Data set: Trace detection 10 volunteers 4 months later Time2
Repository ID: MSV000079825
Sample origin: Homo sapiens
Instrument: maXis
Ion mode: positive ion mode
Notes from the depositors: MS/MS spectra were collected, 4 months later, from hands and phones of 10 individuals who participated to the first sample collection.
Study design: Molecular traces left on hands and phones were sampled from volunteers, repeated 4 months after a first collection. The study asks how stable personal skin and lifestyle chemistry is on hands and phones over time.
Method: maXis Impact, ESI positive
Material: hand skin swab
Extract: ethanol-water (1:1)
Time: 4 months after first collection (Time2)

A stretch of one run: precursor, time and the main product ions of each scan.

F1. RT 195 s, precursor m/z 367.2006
137.054 25%, 172.092 23%, 173.112 29%, 175.150 30%, 177.059 34%, 177.147 29%, 178.083 23%, 180.083 23%, 201.004 28%, 215.985 24%, 217.119 25%, 221.093 26%, 236.145 26%, 240.087 25%, 245.072 24%, 247.144 23%, 262.088 26%, 277.105 28%, 295.178 24%, 303.093 35%, 305.087 26%, 325.051 27%, 325.077 66%, 326.076 40%, 334.079 100%, 335.238 25%, 343.084 70%, 349.199 26%, 349.258 30%, 351.102 24%, 355.107 26%, 357.109 24%, 359.060 24%, 365.161 72%, 365.197 65%, 365.245 37%

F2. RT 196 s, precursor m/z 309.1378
91.055 7%, 99.082 17%, 100.091 7%, 119.087 7%, 121.038 14%, 127.074 7%, 143.081 8%, 146.108 7%, 163.108 8%, 168.017 10%, 168.069 7%, 175.105 7%, 178.088 8%, 193.159 7%, 200.962 7%, 201.018 8%, 210.048 8%, 211.097 9%, 215.883 7%, 227.123 8%, 235.126 7%, 241.084 7%, 251.080 7%, 260.135 8%, 263.107 9%, 267.060 8%, 267.120 12%, 270.100 7%, 274.128 15%, 278.050 8%, 291.136 100%, 292.137 20%, 293.166 8%, 301.103 8%, 307.148 10%, 307.187 12%

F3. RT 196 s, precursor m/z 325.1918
95.048 36%, 99.045 41%, 105.069 53%, 112.084 40%, 127.036 36%, 136.079 48%, 145.095 39%, 177.092 48%, 179.107 43%, 185.080 57%, 202.069 45%, 211.085 65%, 216.061 40%, 220.088 44%, 221.057 45%, 227.164 39%, 240.056 36%, 241.073 47%, 245.071 36%, 246.110 48%, 263.116 43%, 265.086 45%, 265.143 49%, 280.231 38%, 281.185 37%, 291.154 41%, 292.071 51%, 300.102 39%, 303.109 40%, 307.186 45%, 308.182 45%, 309.011 45%, 309.223 56%, 313.111 41%, 323.137 47%, 323.181 100%

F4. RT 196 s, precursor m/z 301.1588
83.086 38%, 89.063 38%, 93.068 28%, 96.082 30%, 107.047 51%, 107.083 40%, 109.100 30%, 111.043 31%, 125.132 31%, 137.062 31%, 149.095 30%, 153.087 34%, 158.154 35%, 163.112 32%, 166.098 30%, 175.118 28%, 181.119 100%, 182.119 28%, 183.138 28%, 189.092 35%, 191.106 50%, 192.106 31%, 205.119 34%, 209.120 28%, 239.110 34%, 240.114 33%, 244.066 40%, 249.188 30%, 267.148 34%, 267.193 34%, 282.084 28%, 282.179 45%, 283.147 28%, 283.205 34%, 284.152 31%, 293.171 29%

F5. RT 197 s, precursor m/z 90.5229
79.016 52%, 80.421 37%, 88.022 100%, 88.524 50%, 90.524 44%

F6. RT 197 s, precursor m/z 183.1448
93.066 10%, 97.968 10%, 107.012 18%, 109.062 17%, 114.031 15%, 115.032 16%, 115.960 13%, 117.980 14%, 119.080 14%, 120.971 9%, 121.106 11%, 123.072 17%, 125.056 15%, 127.009 11%, 130.999 16%, 139.011 9%, 139.991 14%, 141.961 20%, 144.978 15%, 149.099 10%, 151.050 26%, 152.040 16%, 155.035 15%, 156.140 100%, 157.145 12%, 159.072 15%, 160.058 32%, 161.969 16%, 163.032 14%, 163.073 17%, 164.114 10%, 165.115 14%, 166.116 13%, 167.095 14%, 172.050 10%, 173.049 13%

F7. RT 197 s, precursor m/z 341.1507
81.037 39%, 97.026 35%, 98.046 32%, 101.057 40%, 133.082 34%, 143.110 34%, 145.069 38%, 149.061 36%, 170.129 31%, 171.000 34%, 174.992 32%, 177.057 81%, 177.115 38%, 181.048 100%, 193.076 34%, 193.140 32%, 197.087 34%, 205.091 37%, 217.157 37%, 236.094 36%, 250.148 33%, 256.107 43%, 265.090 40%, 268.053 40%, 271.177 36%, 293.291 34%, 319.165 32%, 320.964 33%, 321.181 38%, 323.217 34%, 325.086 47%, 328.121 51%, 337.125 36%, 339.182 53%, 339.230 38%, 339.278 32%

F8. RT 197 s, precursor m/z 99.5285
82.011 22%, 86.999 95%, 88.022 100%, 91.029 98%, 97.985 22%

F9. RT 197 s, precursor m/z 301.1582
98.070 45%, 98.975 46%, 111.048 58%, 123.117 48%, 134.032 50%, 141.067 55%, 147.125 45%, 153.124 49%, 157.085 56%, 163.113 51%, 169.121 64%, 173.099 49%, 181.124 64%, 182.960 50%, 183.106 44%, 188.086 47%, 188.111 50%, 199.135 46%, 207.176 100%, 209.124 47%, 210.077 47%, 223.116 60%, 235.086 57%, 237.025 57%, 262.114 54%, 263.078 52%, 267.063 46%, 267.176 52%, 268.076 46%, 273.111 45%, 281.178 50%, 283.112 50%, 283.141 50%, 283.208 55%, 284.226 47%, 301.161 100%

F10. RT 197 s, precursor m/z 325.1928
95.087 23%, 109.098 28%, 110.973 27%, 123.046 26%, 133.101 25%, 157.095 25%, 171.067 29%, 171.099 25%, 177.094 26%, 181.050 100%, 182.052 25%, 182.794 28%, 191.109 27%, 210.109 23%, 211.093 26%, 233.156 32%, 236.101 25%, 237.006 23%, 237.089 24%, 247.025 23%, 267.128 27%, 273.029 26%, 280.227 23%, 284.180 29%, 291.198 51%, 298.034 42%, 300.102 30%, 301.078 67%, 302.085 30%, 304.122 23%, 305.916 23%, 306.128 23%, 309.212 44%, 313.059 36%, 323.116 23%, 323.184 28%

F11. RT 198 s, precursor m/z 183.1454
85.065 9%, 95.050 14%, 97.967 26%, 105.094 8%, 107.084 9%, 116.993 12%, 117.977 11%, 125.056 10%, 128.957 7%, 131.031 5%, 138.048 11%, 141.958 14%, 142.050 16%, 143.963 14%, 150.058 13%, 151.052 13%, 153.824 8%, 155.068 13%, 155.099 15%, 156.137 100%, 157.117 12%, 157.135 4%, 160.075 16%, 165.094 24%, 167.102 10%, 169.040 13%, 171.033 12%, 171.070 13%, 173.078 17%, 183.148 96%

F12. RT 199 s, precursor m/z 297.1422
83.083 22%, 86.057 22%, 109.099 23%, 115.038 25%, 129.067 21%, 133.062 100%, 147.116 31%, 158.104 27%, 165.089 38%, 182.073 24%, 188.034 24%, 189.092 24%, 202.163 21%, 205.096 23%, 213.082 22%, 214.925 23%, 221.096 37%, 223.084 26%, 232.937 22%, 237.090 22%, 238.098 37%, 243.168 21%, 251.140 37%, 255.082 20%, 257.089 22%, 257.245 23%, 261.138 40%, 261.163 24%, 270.044 26%, 270.070 22%, 279.136 33%, 279.203 21%, 280.131 21%, 285.086 21%, 291.059 23%, 295.173 48%

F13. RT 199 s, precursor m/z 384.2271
123.042 50%, 124.081 44%, 131.049 45%, 135.117 55%, 136.058 43%, 137.057 45%, 139.051 100%, 143.076 49%, 153.092 42%, 163.108 48%, 167.037 53%, 177.091 47%, 181.044 76%, 183.095 50%, 184.787 50%, 186.110 55%, 205.126 72%, 211.099 48%, 215.103 43%, 224.113 59%, 231.136 46%, 250.150 50%, 254.186 48%, 257.104 45%, 257.970 43%, 326.165 50%, 331.086 49%, 339.178 43%, 351.102 52%, 360.086 65%, 360.249 57%, 363.102 46%, 366.218 59%, 367.206 50%, 377.924 57%, 382.196 67%

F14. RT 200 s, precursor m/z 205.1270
93.079 50%, 106.073 48%, 115.058 44%, 120.876 27%, 133.972 37%, 134.028 41%, 135.859 38%, 152.986 44%, 154.039 57%, 154.999 33%, 173.046 56%, 173.080 52%, 175.064 92%, 175.113 27%, 176.081 76%, 177.038 32%, 178.121 100%, 179.125 36%, 183.000 25%, 185.050 49%, 185.101 45%, 186.036 26%, 186.083 45%, 188.070 34%, 188.124 29%, 196.088 24%, 196.213 9%, 199.000 44%

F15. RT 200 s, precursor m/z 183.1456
97.969 11%, 100.997 12%, 111.041 11%, 116.003 10%, 116.971 13%, 131.083 16%, 138.134 16%, 139.015 14%, 141.954 13%, 141.968 35%, 142.045 14%, 142.959 17%, 143.956 10%, 147.077 13%, 147.116 16%, 148.122 17%, 151.050 13%, 152.057 16%, 153.055 11%, 153.092 12%, 155.038 13%, 155.103 15%, 156.138 100%, 157.144 14%, 161.971 11%, 165.090 12%, 166.086 14%, 167.110 24%, 171.140 14%, 172.071 13%, 176.096 13%, 177.032 12%, 183.148 80%

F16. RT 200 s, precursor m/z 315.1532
95.085 11%, 107.050 100%, 108.050 11%, 123.074 10%, 133.063 64%, 133.101 12%, 149.058 20%, 151.116 10%, 153.079 11%, 157.082 10%, 161.093 12%, 175.089 10%, 178.093 14%, 180.078 14%, 181.053 18%, 187.078 11%, 191.105 27%, 192.065 10%, 201.170 11%, 202.063 11%, 204.931 11%, 211.071 16%, 211.091 15%, 224.076 13%, 227.105 13%, 237.088 15%, 251.055 10%, 254.094 10%, 267.014 12%, 283.087 10%, 297.151 27%, 298.142 22%, 299.159 11%, 304.246 12%, 313.164 14%, 313.244 11%

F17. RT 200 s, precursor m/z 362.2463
95.083 21%, 113.060 20%, 131.047 20%, 135.113 22%, 137.058 76%, 144.077 29%, 149.094 21%, 155.118 20%, 163.072 32%, 167.075 20%, 170.092 26%, 179.008 22%, 183.081 26%, 185.120 22%, 244.165 22%, 245.192 24%, 251.198 29%, 257.073 25%, 260.107 22%, 263.103 20%, 277.108 24%, 286.099 25%, 295.129 32%, 306.155 21%, 308.224 22%, 320.136 21%, 326.232 100%, 327.211 20%, 327.242 20%, 328.159 21%, 333.117 21%, 340.120 21%, 342.223 20%, 343.116 20%, 353.186 23%, 354.114 22%

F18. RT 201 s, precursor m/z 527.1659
74.902 2%, 85.025 3%, 97.030 5%, 110.035 2%, 137.095 3%, 138.062 2%, 138.109 3%, 153.053 7%, 155.066 5%, 170.053 3%, 181.049 100%, 182.052 13%, 184.071 2%, 185.081 25%, 193.136 2%, 199.060 14%, 211.062 3%, 227.051 3%, 233.075 3%, 238.098 3%, 243.130 3%, 293.144 2%, 295.099 2%, 298.153 3%, 319.112 3%, 319.152 3%, 325.091 6%, 343.104 12%, 367.202 3%, 369.104 2%, 422.180 3%, 427.155 3%, 438.191 2%, 471.247 3%, 494.259 3%, 525.257 3%

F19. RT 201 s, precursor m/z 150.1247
88.012 3%, 105.033 5%, 107.049 2%, 107.914 1%, 110.010 3%, 112.886 4%, 116.027 3%, 116.940 2%, 128.023 2%, 130.030 2%, 132.006 3%, 132.062 3%, 132.090 1%, 133.016 2%, 133.121 2%, 134.009 3%, 134.099 3%, 135.106 6%, 136.100 2%, 139.984 1%, 146.026 3%, 148.107 2%, 150.128 100%

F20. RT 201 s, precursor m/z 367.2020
99.040 27%, 109.064 27%, 123.041 34%, 137.062 26%, 152.079 25%, 153.097 25%, 163.121 25%, 165.083 41%, 165.127 25%, 177.049 28%, 181.051 25%, 185.009 27%, 187.154 24%, 195.094 25%, 207.097 40%, 219.014 24%, 223.134 32%, 237.776 27%, 239.020 25%, 251.127 100%, 252.126 33%, 253.099 26%, 253.137 41%, 291.102 25%, 291.151 55%, 293.141 48%, 303.089 25%, 309.163 57%, 309.224 28%, 326.035 42%, 332.964 29%, 334.075 79%, 343.082 58%, 348.105 31%, 349.197 69%, 365.197 64%

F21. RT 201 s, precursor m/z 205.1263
81.072 20%, 106.112 15%, 111.041 15%, 113.127 17%, 131.081 26%, 143.007 17%, 145.020 22%, 146.072 21%, 159.076 21%, 159.114 22%, 166.062 21%, 169.019 16%, 170.030 16%, 173.050 22%, 174.066 22%, 175.076 24%, 176.083 35%, 177.085 15%, 178.045 26%, 178.114 21%, 181.029 16%, 181.062 21%, 181.083 19%, 182.981 14%, 184.091 25%, 188.072 17%, 188.108 25%, 190.045 24%, 193.098 21%, 195.052 20%, 202.103 20%, 205.130 100%

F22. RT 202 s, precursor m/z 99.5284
78.957 58%, 79.017 86%, 88.027 100%, 97.009 85%, 97.026 89%

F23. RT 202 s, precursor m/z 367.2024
119.006 11%, 138.059 9%, 140.981 10%, 161.038 10%, 165.096 10%, 167.092 10%, 168.074 9%, 175.112 9%, 177.057 10%, 178.016 11%, 183.062 8%, 213.029 8%, 221.108 9%, 234.064 9%, 235.131 10%, 245.248 9%, 249.071 9%, 251.124 52%, 267.163 9%, 274.124 9%, 291.160 9%, 293.132 18%, 298.153 9%, 309.165 20%, 323.163 9%, 325.078 9%, 332.189 9%, 333.160 9%, 343.085 10%, 349.116 11%, 349.195 22%, 351.235 9%, 356.694 10%, 365.133 10%, 365.198 51%, 367.207 100%

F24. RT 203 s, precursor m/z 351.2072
83.010 37%, 111.079 39%, 114.092 35%, 115.072 42%, 123.079 53%, 148.116 35%, 155.110 36%, 164.083 47%, 171.103 48%, 175.036 37%, 181.052 52%, 187.132 41%, 197.112 37%, 205.133 42%, 207.061 47%, 207.113 37%, 208.048 35%, 226.083 45%, 229.082 40%, 235.089 49%, 237.113 42%, 247.056 44%, 252.011 42%, 256.131 37%, 266.114 37%, 279.092 51%, 287.011 37%, 291.119 37%, 310.088 41%, 317.222 36%, 330.063 41%, 332.085 37%, 333.201 67%, 341.100 40%, 344.915 55%, 349.204 100%

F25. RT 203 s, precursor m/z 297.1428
99.078 42%, 107.044 61%, 133.062 100%, 133.077 35%, 137.067 37%, 151.040 35%, 163.110 34%, 181.069 31%, 182.089 35%, 185.017 37%, 186.058 58%, 188.042 35%, 191.086 41%, 192.056 46%, 197.053 38%, 198.091 44%, 199.036 33%, 199.079 66%, 211.071 35%, 212.079 41%, 216.075 33%, 223.072 70%, 223.095 45%, 224.139 37%, 225.046 33%, 229.046 40%, 234.074 36%, 237.091 52%, 246.095 33%, 252.124 37%, 253.140 34%, 257.259 35%, 263.132 35%, 267.056 36%, 278.074 34%, 279.135 74%

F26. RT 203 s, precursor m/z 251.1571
97.104 77%, 117.960 67%, 123.039 55%, 123.081 61%, 124.996 61%, 125.092 57%, 141.978 61%, 145.104 39%, 150.104 55%, 151.079 69%, 160.117 45%, 165.089 39%, 165.957 70%, 173.129 68%, 179.069 45%, 181.016 64%, 181.055 74%, 186.001 38%, 188.105 65%, 193.059 65%, 198.136 69%, 207.153 50%, 212.057 65%, 214.123 73%, 215.126 50%, 219.082 79%, 220.084 59%, 229.070 55%, 232.933 31%, 235.119 100%, 240.095 71%, 241.098 87%, 242.039 56%, 242.076 45%, 245.036 50%, 248.023 89%

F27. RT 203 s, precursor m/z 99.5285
79.019 100%, 82.012 65%, 88.024 70%, 88.999 70%, 97.008 75%, 97.882 40%

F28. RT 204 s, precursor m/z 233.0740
86.108 60%, 96.089 60%, 97.069 55%, 98.097 54%, 105.074 60%, 106.046 48%, 107.083 55%, 124.083 49%, 131.049 57%, 141.055 48%, 146.055 74%, 151.075 100%, 165.058 70%, 169.061 62%, 169.085 52%, 170.092 75%, 179.101 65%, 181.075 70%, 185.044 53%, 187.099 53%, 189.089 47%, 193.075 54%, 201.063 57%, 201.091 60%, 201.145 55%, 202.100 55%, 204.088 58%, 205.065 63%, 212.182 52%, 214.123 82%, 215.128 65%, 218.070 62%, 221.094 69%, 222.070 60%, 223.118 79%, 226.098 60%

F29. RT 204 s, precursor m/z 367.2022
130.992 22%, 157.022 17%, 163.077 19%, 167.030 20%, 177.046 17%, 195.096 19%, 201.097 23%, 213.024 18%, 213.160 18%, 220.874 19%, 222.103 22%, 248.127 18%, 251.125 89%, 251.790 24%, 265.157 22%, 266.101 18%, 272.164 17%, 273.976 17%, 289.008 20%, 289.190 17%, 291.116 21%, 291.152 18%, 293.131 31%, 294.136 19%, 307.194 20%, 309.045 22%, 318.067 22%, 325.672 25%, 326.078 19%, 334.178 20%, 335.085 27%, 339.112 20%, 349.083 19%, 349.202 51%, 363.201 22%, 365.193 100%

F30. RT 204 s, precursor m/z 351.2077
97.065 50%, 107.084 50%, 135.092 48%, 139.032 53%, 143.107 49%, 144.078 56%, 159.039 51%, 181.089 47%, 194.028 65%, 194.136 47%, 199.109 57%, 200.043 51%, 203.125 47%, 227.147 50%, 233.179 47%, 235.093 52%, 251.129 47%, 258.065 66%, 260.039 53%, 271.124 58%, 273.114 50%, 278.106 59%, 281.155 61%, 291.058 53%, 298.071 48%, 299.161 54%, 311.092 60%, 311.148 49%, 316.093 62%, 333.193 72%, 334.205 81%, 340.102 55%, 349.115 56%, 349.162 92%, 349.178 100%, 349.191 94%

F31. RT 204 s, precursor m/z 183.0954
93.068 5%, 105.067 5%, 107.086 6%, 108.844 6%, 112.966 5%, 116.974 5%, 118.035 10%, 122.045 6%, 126.973 8%, 137.060 6%, 137.094 7%, 139.058 8%, 140.017 10%, 140.123 7%, 141.064 9%, 143.994 7%, 145.013 7%, 150.017 11%, 150.070 8%, 151.067 7%, 151.973 9%, 155.066 8%, 155.135 10%, 156.137 24%, 157.015 8%, 158.201 6%, 158.989 6%, 159.966 7%, 160.027 10%, 161.101 8%, 165.056 10%, 165.130 17%, 166.088 7%, 169.061 8%, 177.971 7%, 183.097 100%

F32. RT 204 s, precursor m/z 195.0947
92.053 11%, 106.143 11%, 107.084 14%, 130.039 13%, 135.039 13%, 136.079 9%, 143.109 9%, 144.042 15%, 147.120 18%, 151.068 16%, 155.075 9%, 160.067 14%, 164.057 11%, 166.113 9%, 167.141 14%, 172.980 11%, 177.085 12%, 177.138 8%, 179.008 11%, 184.803 5%, 187.080 15%, 191.059 11%, 195.098 100%

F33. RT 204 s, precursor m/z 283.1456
89.061 53%, 97.102 56%, 99.076 46%, 107.047 57%, 108.050 65%, 121.027 57%, 127.074 54%, 139.076 57%, 141.057 62%, 145.047 56%, 148.975 64%, 149.055 52%, 155.103 54%, 165.086 56%, 168.043 59%, 171.067 47%, 173.106 57%, 187.109 58%, 196.107 60%, 197.070 62%, 199.094 51%, 201.131 55%, 234.089 50%, 247.129 49%, 252.052 53%, 253.089 51%, 253.124 50%, 254.138 55%, 258.920 60%, 259.144 70%, 262.106 50%, 262.706 52%, 265.141 100%, 266.172 52%, 267.159 49%, 281.169 52%

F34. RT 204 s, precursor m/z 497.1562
113.115 12%, 124.085 17%, 133.087 14%, 151.040 100%, 153.050 12%, 169.048 27%, 185.081 16%, 192.076 14%, 207.076 12%, 216.096 14%, 220.034 11%, 243.081 11%, 261.109 12%, 263.164 17%, 265.079 12%, 269.046 14%, 269.132 12%, 272.073 15%, 275.137 12%, 280.154 21%, 292.953 12%, 295.081 16%, 295.185 12%, 296.133 12%, 304.100 14%, 313.093 16%, 315.117 14%, 321.117 11%, 323.183 12%, 345.097 18%, 370.156 12%, 373.200 13%, 419.148 13%, 435.288 11%, 474.245 13%, 495.255 31%

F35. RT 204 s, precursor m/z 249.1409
93.076 9%, 130.005 8%, 139.067 12%, 146.072 10%, 151.040 9%, 151.118 11%, 162.935 9%, 169.058 14%, 171.036 7%, 173.130 10%, 174.976 7%, 175.110 9%, 177.051 6%, 186.069 9%, 189.048 9%, 189.125 10%, 191.070 8%, 197.011 9%, 197.117 7%, 206.927 8%, 211.067 9%, 212.046 10%, 215.123 7%, 217.086 9%, 218.073 7%, 221.066 6%, 221.128 10%, 225.049 7%, 227.041 8%, 227.096 9%, 233.131 7%, 236.115 9%, 237.104 8%, 238.104 7%, 242.126 9%, 249.144 100%

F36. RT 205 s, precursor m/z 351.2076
98.101 25%, 109.024 28%, 144.118 30%, 145.097 46%, 158.069 27%, 167.071 29%, 178.120 35%, 186.088 27%, 193.125 31%, 217.110 27%, 219.095 25%, 221.134 48%, 223.029 29%, 230.126 30%, 235.093 100%, 235.129 30%, 236.112 25%, 242.126 33%, 263.168 32%, 266.130 30%, 267.138 33%, 271.117 31%, 274.081 29%, 289.106 28%, 293.157 42%, 293.184 26%, 306.078 32%, 307.148 27%, 316.075 28%, 332.082 26%, 333.162 36%, 333.198 85%, 334.205 50%, 341.100 34%, 349.153 51%, 349.194 64%

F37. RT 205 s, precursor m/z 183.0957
85.061 10%, 97.057 9%, 97.971 21%, 101.058 11%, 115.960 11%, 121.100 12%, 123.079 16%, 124.077 12%, 125.056 12%, 125.087 14%, 128.044 13%, 129.994 8%, 137.048 12%, 137.129 23%, 139.046 11%, 141.960 31%, 143.064 16%, 143.086 11%, 146.065 11%, 150.059 11%, 150.971 9%, 152.064 10%, 155.105 9%, 156.135 12%, 159.850 13%, 159.969 11%, 160.055 32%, 160.811 11%, 160.967 8%, 165.086 20%, 165.135 9%, 169.062 25%, 170.061 15%, 171.038 16%, 172.065 10%, 183.098 100%

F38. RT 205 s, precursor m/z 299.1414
83.052 100%, 97.100 70%, 101.060 82%, 109.033 72%, 113.028 84%, 133.098 80%, 135.082 76%, 151.111 73%, 164.042 85%, 167.065 74%, 167.102 74%, 169.100 76%, 176.072 99%, 181.062 88%, 182.099 70%, 188.061 78%, 206.160 92%, 207.073 81%, 208.091 86%, 213.090 86%, 229.070 69%, 229.110 74%, 237.093 69%, 247.973 85%, 248.105 70%, 252.166 85%, 254.059 80%, 257.107 95%, 257.241 97%, 265.109 85%, 277.141 74%, 278.106 76%, 279.089 86%, 279.119 77%, 280.164 76%, 297.144 80%

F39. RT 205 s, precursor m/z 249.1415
98.105 100%, 105.014 72%, 113.055 64%, 137.093 67%, 159.091 75%, 162.971 61%, 166.124 48%, 170.061 61%, 171.067 95%, 172.076 99%, 173.127 52%, 191.103 57%, 191.144 77%, 192.106 56%, 197.045 76%, 204.080 85%, 206.115 83%, 208.088 69%, 213.079 91%, 213.134 68%, 216.044 56%, 216.084 76%, 216.134 76%, 217.095 75%, 220.075 83%, 227.093 68%, 228.109 99%, 229.083 89%, 230.129 73%, 231.096 52%, 238.070 92%, 247.084 91%

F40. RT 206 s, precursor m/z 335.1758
104.106 52%, 124.034 53%, 125.094 42%, 132.083 45%, 135.080 49%, 137.057 61%, 149.092 46%, 163.072 48%, 167.073 100%, 179.076 44%, 181.054 49%, 191.100 56%, 206.129 52%, 209.120 77%, 210.071 40%, 221.080 92%, 227.057 49%, 227.081 43%, 229.074 68%, 231.030 45%, 235.083 53%, 238.184 42%, 241.154 41%, 242.116 44%, 276.184 41%, 276.942 51%, 277.096 50%, 299.078 43%, 300.195 49%, 304.045 41%, 304.123 50%, 314.661 48%, 314.990 55%, 317.099 48%, 317.123 51%, 333.164 73%
